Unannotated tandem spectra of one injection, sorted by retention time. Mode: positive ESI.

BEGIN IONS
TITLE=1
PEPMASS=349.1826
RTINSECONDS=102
125.1341 17
163.1075 11
170.9691 10
180.0732 13
224.0253 12
224.0520 14
227.0076 11
245.1448 10
278.8964 9
297.1054 10
307.1501 15
309.0239 14
319.8172 6
324.0976 12
331.0381 12
338.9555 13
345.8194 7
349.1804 100
END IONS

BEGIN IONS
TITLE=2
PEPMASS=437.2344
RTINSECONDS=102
213.0061 21
217.1021 25
272.7358 10
285.1561 11
314.9157 21
314.9651 15
318.9432 16
322.0145 27
323.1571 23
338.9116 18
352.9128 19
366.1277 15
368.1084 16
369.1351 30
396.8979 13
408.0608 5
409.1739 12
417.0854 11
437.2368 100
END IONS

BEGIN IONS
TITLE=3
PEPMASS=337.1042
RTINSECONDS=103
183.0036 34
221.0272 46
271.0510 68
276.9478 6
301.2144 47
309.0345 49
311.0612 50
325.6816 43
335.1781 40
337.1055 100
END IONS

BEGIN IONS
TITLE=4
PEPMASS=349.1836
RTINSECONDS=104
140.0652 13
175.1377 10
179.0717 6
183.0090 8
225.9636 4
257.2430 8
270.8841 12
277.0173 9
285.0421 10
287.1470 11
291.2512 13
301.0592 6
321.0557 8
331.2770 9
349.1821 100
END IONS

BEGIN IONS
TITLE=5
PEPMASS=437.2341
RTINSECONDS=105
117.0907 15
135.0918 19
151.9878 20
187.0299 11
194.9918 15
229.0852 13
240.9702 19
250.9811 12
295.1966 7
307.0701 14
317.1954 14
375.1293 20
378.0535 13
378.3048 13
392.1794 16
400.0291 2
403.2762 23
404.9946 12
406.9854 11
435.2113 13
435.2942 17
437.2353 100
END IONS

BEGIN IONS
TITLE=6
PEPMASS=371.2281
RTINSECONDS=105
89.0601 57
133.0844 76
153.0435 36
177.1182 44
220.9888 35
221.1425 91
225.0113 40
227.0647 23
235.0694 36
245.9736 51
246.9754 40
257.1218 51
258.9261 5
267.0403 28
268.9832 29
303.0528 22
305.1606 21
313.2072 34
316.6929 32
319.0250 26
319.1280 15
322.0643 28
324.0369 34
327.0427 56
329.1564 29
330.1129 52
331.0563 32
341.2341 28
353.1146 19
369.3110 38
371.2334 100
END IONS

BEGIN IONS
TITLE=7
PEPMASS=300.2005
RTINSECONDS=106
89.0569 12
100.0815 13
133.0909 40
134.0862 17
143.1476 18
184.9098 15
212.9829 16
236.9261 4
257.2429 20
260.0340 3
267.1474 21
273.9650 12
277.2687 15
278.0902 14
283.1404 17
283.1748 100
284.1757 22
285.1930 11
287.7873 6
END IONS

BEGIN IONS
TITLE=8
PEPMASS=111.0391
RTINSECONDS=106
88.0225 100
96.0090 58
99.1153 29
102.0380 67
111.0421 62
END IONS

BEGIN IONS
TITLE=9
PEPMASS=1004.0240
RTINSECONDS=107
77.0337 68
154.0929 35
251.0692 35
301.1902 37
305.8693 22
326.9958 36
352.1178 5
365.1280 42
374.9674 10
405.0665 40
442.7542 26
498.1642 22
512.9186 26
556.0664 45
573.3182 49
591.0172 42
647.9126 27
673.8063 38
680.2463 35
870.8453 35
908.8798 42
940.1839 38
943.9908 100
944.0769 35
944.1624 31
944.9986 45
962.0034 28
END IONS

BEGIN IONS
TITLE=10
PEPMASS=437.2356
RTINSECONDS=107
125.0318 7
192.9457 4
193.9909 12
251.9837 9
302.0293 9
334.0508 8
338.8531 4
352.8719 7
354.0342 9
369.1162 5
370.1749 5
373.2527 9
393.0973 7
394.0793 8
396.1960 10
408.7279 3
412.1674 10
417.2643 7
419.2158 12
435.3938 2
437.2357 100
END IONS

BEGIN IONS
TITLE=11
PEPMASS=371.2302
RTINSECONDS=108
89.0607 87
111.0359 94
127.0360 68
131.0693 51
133.0823 66
149.0635 41
177.1109 74
179.1834 22
183.1220 76
202.9780 78
221.1425 100
234.8987 34
240.8869 76
241.1801 91
265.1659 75
283.0486 76
285.0488 59
303.0493 26
305.0599 88
307.1328 43
311.2611 90
313.1721 62
315.9999 69
343.1409 34
348.8206 43
362.0956 62
END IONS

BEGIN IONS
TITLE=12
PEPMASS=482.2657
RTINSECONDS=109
202.0387 21
210.0455 22
269.0386 8
271.2671 11
288.1112 21
303.0512 21
341.2286 18
363.0381 17
367.8188 23
368.9749 21
394.0793 14
406.0155 19
438.0901 17
439.0976 26
458.1583 9
459.0949 12
482.2682 100
END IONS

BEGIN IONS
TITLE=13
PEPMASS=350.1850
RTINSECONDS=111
107.0687 30
138.1052 39
212.1134 16
217.0845 40
219.9763 36
224.0283 37
227.0137 44
235.0175 43
309.0239 32
321.0663 40
322.0645 27
322.2536 46
329.0482 45
331.9973 19
348.0820 25
348.4270 31
350.1867 100
END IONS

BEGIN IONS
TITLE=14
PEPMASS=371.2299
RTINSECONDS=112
89.0579 32
101.0664 29
105.0297 29
125.1274 38
133.0855 33
149.0610 21
162.1340 32
177.1163 39
203.0629 23
224.0104 32
226.7741 43
227.0127 21
246.9691 42
261.9352 37
288.9486 32
301.0143 26
303.0447 28
303.0525 19
303.0640 27
303.0942 20
313.1684 32
314.1049 27
314.1718 23
319.3730 30
320.0235 23
325.0288 19
327.2080 17
327.7692 24
328.2265 31
331.8560 21
341.2285 28
345.1137 25
345.2061 17
346.2632 31
348.0226 18
371.2270 100
END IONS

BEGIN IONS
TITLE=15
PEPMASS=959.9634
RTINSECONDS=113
140.0722 46
249.9239 43
267.0336 9
395.9796 21
460.9622 28
481.1188 40
481.9782 24
514.8609 25
539.0365 36
542.0870 24
581.9181 33
607.9700 46
623.0370 25
628.9559 35
631.0117 37
663.0950 27
688.3900 60
713.3671 27
736.0415 50
741.8508 39
822.7766 26
855.2229 30
864.2403 25
895.2008 21
940.9885 34
957.9808 39
959.9525 100
END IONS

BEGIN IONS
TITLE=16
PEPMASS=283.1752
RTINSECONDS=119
89.0612 100
93.0671 41
125.0963 42
133.0851 73
135.1125 25
151.0579 9
162.0327 4
164.0788 29
177.1074 47
178.1205 35
204.9397 31
229.0881 33
236.0181 38
259.1275 44
260.0564 31
260.1109 14
261.0544 35
269.1298 32
END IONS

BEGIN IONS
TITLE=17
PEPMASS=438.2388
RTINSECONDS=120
101.0584 15
105.0338 13
129.1419 8
195.0029 5
258.2579 12
293.9069 10
297.0439 9
305.3655 8
323.7686 9
329.1709 8
333.2483 8
342.1510 8
370.9901 7
372.0745 3
373.0261 7
385.1172 7
408.6515 7
419.2890 13
431.7800 6
433.4464 11
436.1241 4
438.2407 100
END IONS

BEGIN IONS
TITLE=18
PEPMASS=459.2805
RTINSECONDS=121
87.0469 99
89.0600 85
90.0598 39
133.0860 100
134.0863 44
135.0618 64
177.1154 55
177.1464 55
178.1206 79
221.1396 40
222.1429 36
239.1653 64
251.0568 50
265.1595 49
266.1639 41
267.1736 41
288.0000 29
305.0114 47
309.8704 26
321.0274 66
324.8786 40
327.2038 46
354.2177 56
369.0743 59
371.2267 44
386.9023 51
393.2117 44
398.2341 29
413.0882 34
417.2563 31
418.9189 38
419.1101 37
457.1463 30
457.2398 46
END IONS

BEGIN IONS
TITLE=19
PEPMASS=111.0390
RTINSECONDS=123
87.0055 96
96.0123 100
99.0137 69
106.0181 85
END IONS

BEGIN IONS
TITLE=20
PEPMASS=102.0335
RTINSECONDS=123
79.0191 100
88.0231 73
END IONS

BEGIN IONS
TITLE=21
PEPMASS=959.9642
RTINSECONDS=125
267.0271 21
280.9485 15
306.1926 40
307.6972 5
335.9243 11
337.1205 24
398.8528 40
443.2645 43
446.8377 15
462.0598 26
481.1188 24
507.4986 39
542.9343 32
544.9373 40
645.0414 45
692.3231 18
698.4303 47
708.0937 34
711.6159 37
713.9618 19
719.2996 42
726.6761 16
727.3086 27
730.9750 28
785.6608 34
796.4856 30
844.0450 37
845.0040 18
934.9973 21
938.0635 13
957.9949 56
959.9711 100
END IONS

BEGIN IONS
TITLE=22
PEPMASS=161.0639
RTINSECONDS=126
79.9289 5
118.9978 13
120.0214 15
125.9894 16
126.0430 19
127.9810 11
134.0677 12
137.9884 9
138.0561 24
139.0155 8
139.0536 49
139.0834 7
140.0369 16
145.0160 12
161.0647 100
END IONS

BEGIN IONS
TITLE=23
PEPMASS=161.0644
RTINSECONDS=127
81.9355 20
100.9905 12
125.9895 11
126.0475 22
139.0527 23
139.9805 19
141.9585 13
143.9948 33
145.0208 11
148.0544 21
161.0653 100
END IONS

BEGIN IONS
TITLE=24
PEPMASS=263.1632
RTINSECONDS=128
87.0460 15
90.0635 13
121.0286 40
125.1321 16
139.0402 100
140.0433 30
141.0480 17
169.0587 16
217.0962 13
219.0778 15
224.0967 13
237.8082 7
241.9772 10
247.0409 9
END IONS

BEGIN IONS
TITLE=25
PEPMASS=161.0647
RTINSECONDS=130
84.9591 22
105.0297 20
113.9582 15
126.0408 16
129.0289 17
135.1241 19
141.9632 7
143.9967 21
145.0184 11
161.0646 100
END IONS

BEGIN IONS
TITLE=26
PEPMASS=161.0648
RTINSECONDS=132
97.9648 13
102.9699 15
113.0383 18
126.0460 17
139.0533 18
139.9828 14
143.1048 11
143.9978 14
161.0644 100
END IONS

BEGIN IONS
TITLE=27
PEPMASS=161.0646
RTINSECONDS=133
98.0573 7
100.9897 8
101.9959 5
113.0349 9
113.9689 7
126.0408 7
130.0471 8
133.0642 5
135.0502 10
139.0523 23
143.9909 2
145.0163 7
148.0772 5
149.0489 6
149.1824 2
161.0641 100
END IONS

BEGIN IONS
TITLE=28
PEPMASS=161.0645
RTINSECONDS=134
80.9541 11
84.9591 5
89.0607 9
100.9386 10
104.0369 14
104.0446 21
105.0318 14
113.0349 32
114.9536 15
125.9962 15
126.0428 48
126.9732 3
139.0551 31
141.9511 12
143.1072 11
143.9946 28
144.0625 12
145.0185 11
152.0540 15
161.0654 100
END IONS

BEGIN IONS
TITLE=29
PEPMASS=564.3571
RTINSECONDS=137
89.0119 29
107.0749 26
133.0868 70
135.1148 18
177.1126 47
229.0820 23
233.1226 28
265.1657 16
295.8218 21
299.0721 23
303.0491 11
309.1986 25
310.8858 17
321.0734 17
337.9314 22
349.1248 19
353.8657 14
379.2022 27
391.1720 13
395.9005 18
396.0547 17
428.1234 25
441.2620 31
459.2864 12
466.1798 18
481.8430 17
485.1958 19
503.3244 25
519.8665 22
526.0127 22
529.3235 14
533.5029 23
547.3277 59
548.3332 35
553.8558 18
564.3615 100
END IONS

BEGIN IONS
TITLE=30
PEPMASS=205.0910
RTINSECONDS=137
101.9898 21
128.9499 35
131.0875 20
161.0656 74
162.8866 6
163.9438 16
163.9693 15
181.0295 32
183.0089 16
183.0795 27
187.0080 10
196.0786 23
205.0918 100
END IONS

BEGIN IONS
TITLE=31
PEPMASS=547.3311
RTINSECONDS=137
89.0569 96
91.0756 46
115.9605 32
129.9768 35
133.0847 45
133.9688 29
175.1008 37
177.1164 40
195.1249 50
219.1425 50
221.1453 40
227.9701 48
228.9136 30
265.1701 45
272.9360 32
283.1686 38
299.9253 42
303.0595 35
303.0907 40
327.1972 31
334.9268 42
344.7961 53
372.8416 38
415.2563 34
431.0778 36
437.2497 37
474.8039 32
481.2671 39
488.3713 35
493.1628 29
514.1935 35
526.9893 78
527.5001 32
544.2693 40
545.1833 32
547.3331 100
END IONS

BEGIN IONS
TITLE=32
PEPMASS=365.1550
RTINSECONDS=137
151.0994 100
222.1190 53
231.0178 49
233.1013 49
242.1040 21
253.8615 62
253.9660 57
259.9121 30
287.0087 64
301.0168 33
310.8612 15
312.0681 58
319.0355 60
322.1215 48
324.0332 48
347.1625 67
347.2034 60
347.6925 79
348.1783 64
349.1768 49
357.2206 62
360.8971 56
365.1545 86
END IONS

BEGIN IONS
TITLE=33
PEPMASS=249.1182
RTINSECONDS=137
121.0275 16
126.9373 19
139.0342 11
145.0711 26
152.0637 25
166.0633 25
168.7951 10
183.0815 27
189.0416 24
189.1263 6
207.0511 17
207.1254 14
213.1165 28
224.0044 24
227.1104 42
229.0910 18
233.0681 23
238.9499 21
249.1157 100
END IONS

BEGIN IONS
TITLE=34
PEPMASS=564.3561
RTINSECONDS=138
89.0569 17
90.0653 21
133.0872 39
157.0834 23
177.1110 18
178.1178 27
218.9336 15
250.0559 25
255.0506 16
256.9241 11
264.1534 17
275.0618 17
283.1754 14
299.0377 19
301.0694 13
306.0952 16
325.9756 19
336.8651 22
364.1826 28
365.2457 22
371.2349 21
429.3954 21
439.9433 11
441.2870 27
467.1460 15
498.4969 22
507.4999 26
508.0093 30
529.3555 22
530.7560 23
547.3339 78
547.3996 20
548.3368 44
549.3380 33
551.0056 12
564.3589 100
END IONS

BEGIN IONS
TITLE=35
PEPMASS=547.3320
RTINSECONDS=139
90.0616 39
113.9624 30
121.9763 41
133.0870 100
165.0963 50
178.1178 36
233.0801 37
251.0629 30
256.9623 30
258.0916 36
280.8286 32
293.0485 32
309.0238 34
311.2083 44
312.2016 34
327.1935 27
328.2011 34
330.9765 29
336.0118 55
389.2399 30
395.2717 27
412.2115 26
430.0588 44
436.2941 28
442.4696 32
459.2837 42
461.9914 34
482.2673 33
504.3418 49
511.9915 30
513.9005 36
526.9886 33
527.4908 36
528.2583 43
537.6665 32
547.3295 66
END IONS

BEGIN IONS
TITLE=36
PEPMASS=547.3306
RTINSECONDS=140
89.0588 73
115.9554 37
116.0539 26
131.0670 37
133.0884 31
133.9756 37
175.9857 32
177.1143 52
179.1274 28
221.1453 28
239.1528 27
252.0782 25
265.1624 29
285.0409 27
297.9249 32
308.0251 28
310.0381 28
315.9396 25
321.9217 25
331.2189 24
372.2660 27
397.2386 28
407.0092 37
421.4041 38
428.9424 38
442.9967 27
464.9359 28
481.2620 30
487.9453 26
496.2669 31
503.1683 38
504.3061 35
505.8609 25
525.9808 34
526.9927 31
547.3247 100
END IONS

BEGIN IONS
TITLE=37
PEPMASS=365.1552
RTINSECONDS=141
183.0734 18
186.9292 21
213.0525 13
243.0235 10
245.1075 11
274.9695 12
286.9683 17
287.9998 9
301.0246 18
316.1870 5
319.0268 23
321.3228 14
324.0358 23
324.2300 10
342.0368 9
347.1701 8
363.1250 14
365.1530 100
END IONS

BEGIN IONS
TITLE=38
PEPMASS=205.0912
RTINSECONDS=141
128.9476 7
141.0929 13
145.0184 14
146.9978 13
161.0652 34
174.0737 5
180.9787 12
183.0761 29
186.9646 44
187.1005 11
205.0894 100
END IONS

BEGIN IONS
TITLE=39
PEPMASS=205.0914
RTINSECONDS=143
97.9648 23
139.0459 25
152.0588 24
161.0645 34
161.2012 8
180.9760 16
181.9534 21
183.0748 29
186.9536 19
191.0531 9
198.0936 19
205.0914 100
END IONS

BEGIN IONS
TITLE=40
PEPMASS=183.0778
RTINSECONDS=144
97.9668 4
100.9445 2
101.0025 3
117.9808 2
119.0022 2
121.0582 2
122.0159 2
122.0445 2
126.0461 2
131.9767 2
139.0523 5
140.0516 2
141.9733 2
144.0004 2
145.0209 2
148.0240 2
148.0600 3
148.9106 3
158.9727 2
159.9680 5
160.9187 2
161.0247 2
161.0647 30
162.0049 2
162.0616 3
163.0263 2
163.0593 2
165.1271 2
168.9967 2
170.0605 2
171.0861 2
174.0737 3
180.0013 2
181.0415 2
183.0779 100
END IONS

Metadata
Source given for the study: Homo sapiens
Acquired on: maXis
Method: UPLC-Q-TOF maXis positive mode
Material: personal beauty product
Data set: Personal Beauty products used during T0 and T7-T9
